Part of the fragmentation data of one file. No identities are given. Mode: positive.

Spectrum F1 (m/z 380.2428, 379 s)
380.2433 (100)

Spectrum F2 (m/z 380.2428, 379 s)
380.2438 (100)

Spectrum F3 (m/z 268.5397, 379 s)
268.5397 (92), 250.0460 (100),
231.5523 (71)

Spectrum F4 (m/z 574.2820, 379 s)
574.2820 (100), 506.1783 (2),
505.1759 (10), 474.0488 (2),
409.3746 (3), 408.3703 (12),
407.3670 (43), 365.1052 (10),
326.1161 (6), 325.1125 (44)

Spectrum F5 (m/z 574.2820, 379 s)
574.2787 (61), 483.1018 (54),
321.0473 (36), 279.0385 (100),
237.0282 (30), 95.0855 (28),
92.0291 (37)

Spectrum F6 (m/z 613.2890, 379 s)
613.2891 (85), 605.4406 (10),
602.7816 (7), 587.4302 (10),
583.2703 (9), 582.7691 (12),
582.2688 (17), 575.2851 (22),
574.2820 (100), 505.1759 (10),
408.3703 (12), 407.3670 (43),
365.1052 (10), 325.1125 (44)

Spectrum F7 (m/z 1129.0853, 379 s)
1129.0852 (13), 1111.6156 (17),
1110.6130 (69), 1109.6100 (100),
1091.5997 (13), 785.5042 (9),
767.4937 (11), 667.2287 (13),
649.2183 (14), 613.7904 (10),
613.2891 (16), 574.2820 (19),
407.3670 (8), 325.1125 (8)

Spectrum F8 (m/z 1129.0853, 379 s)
1129.0912 (27), 958.0271 (81),
957.5262 (57), 937.4849 (31),
823.4510 (43), 805.4415 (62),
483.1019 (47), 407.3675 (34),
365.1053 (41), 325.1136 (31),
321.0496 (49), 279.0388 (100),
261.0280 (33), 237.0279 (34)

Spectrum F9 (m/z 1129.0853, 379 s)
1129.0820 (33), 958.0251 (100),
957.5220 (51), 823.4507 (44),
806.4401 (31), 805.4392 (53),
483.1035 (57), 407.3685 (40),
365.1061 (54), 325.1142 (49),
321.0506 (51), 279.0388 (94),
261.0283 (31), 237.0280 (32)

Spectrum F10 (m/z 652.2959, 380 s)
652.2961 (21), 621.7773 (6),
621.2756 (13), 614.7917 (8),
614.2911 (24), 613.7904 (53),
613.2891 (85), 602.7816 (7),
583.2703 (9), 582.7691 (12),
582.2688 (18), 581.7692 (5),
575.2851 (22), 574.2820 (100)

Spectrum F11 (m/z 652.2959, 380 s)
574.7825 (28), 574.2812 (100),
483.0988 (45), 321.0481 (47),
279.0379 (57), 92.0309 (31),
92.0246 (25)

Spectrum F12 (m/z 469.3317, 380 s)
469.3317 (100)

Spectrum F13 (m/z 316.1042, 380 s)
316.1042 (100), 306.5976 (7),
305.5959 (39), 304.5958 (5),
298.1117 (18), 297.6100 (44)

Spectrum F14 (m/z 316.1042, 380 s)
301.0666 (10), 92.0282 (6),
79.0217 (100)

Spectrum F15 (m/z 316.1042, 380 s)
304.5945 (9), 301.0660 (6),
79.0217 (100)

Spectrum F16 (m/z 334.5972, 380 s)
325.0908 (11), 324.0896 (43),
318.1233 (25), 317.1042 (7),
316.1042 (100), 298.1117 (18)

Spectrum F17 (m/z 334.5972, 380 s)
304.5952 (11), 271.1696 (6),
109.1013 (6), 79.0217 (100)

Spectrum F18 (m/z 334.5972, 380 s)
304.5942 (14), 295.5906 (5),
271.1694 (5), 79.0217 (100)

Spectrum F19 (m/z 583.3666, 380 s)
583.3666 (6), 506.3560 (4),
505.3527 (10), 497.1974 (5),
496.1943 (19), 491.2394 (8),
487.3422 (3), 476.2184 (5),
475.2157 (28), 474.2125 (100),
469.3317 (5), 347.1854 (4),
316.1042 (6), 237.1850 (4)

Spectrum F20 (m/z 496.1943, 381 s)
496.1938 (100), 399.1418 (7)

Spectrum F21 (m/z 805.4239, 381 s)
805.4243 (100), 419.1650 (12),
404.2198 (2), 403.2159 (15),
363.1331 (5), 323.1407 (10)

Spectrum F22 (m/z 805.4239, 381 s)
805.4257 (100), 92.0306 (51),
92.0241 (33), 70.0657 (49)

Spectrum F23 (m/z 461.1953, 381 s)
461.1961 (23), 441.3362 (9),
425.3404 (5), 424.3286 (12),
423.3256 (38), 423.1888 (16),
422.1883 (80), 414.7003 (8),
411.6811 (6), 405.7148 (13),
404.6965 (16), 403.6947 (100),
400.1936 (6), 381.6998 (4)

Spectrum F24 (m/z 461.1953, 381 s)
425.3399 (11), 400.6944 (14),
400.1927 (74), 287.2001 (21),
255.0030 (62), 237.0096 (63),
213.0099 (11), 194.9997 (100),
176.9889 (78), 116.9858 (12),
98.9756 (20), 95.0856 (15),
92.0275 (52), 79.0217 (20)

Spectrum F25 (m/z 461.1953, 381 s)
400.6955 (17), 400.1924 (59),
287.2014 (19), 273.1854 (15),
255.0037 (71), 237.0106 (77),
194.9999 (100), 176.9892 (98),
98.9754 (29), 95.0857 (23),
79.0217 (18)

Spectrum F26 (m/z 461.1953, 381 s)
425.3392 (15), 400.6943 (31),
400.1932 (40), 255.0025 (46),
237.0108 (35), 194.9995 (100),
176.9892 (88), 98.9754 (18),
92.0271 (43), 79.0218 (15)

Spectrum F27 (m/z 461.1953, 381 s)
400.1927 (66), 237.0103 (52),
194.9999 (92), 176.9892 (72),
92.0262 (100)

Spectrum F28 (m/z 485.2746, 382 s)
92.0299 (100)

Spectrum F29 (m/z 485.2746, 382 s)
92.0289 (100)

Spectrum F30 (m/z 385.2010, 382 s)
385.2016 (100)
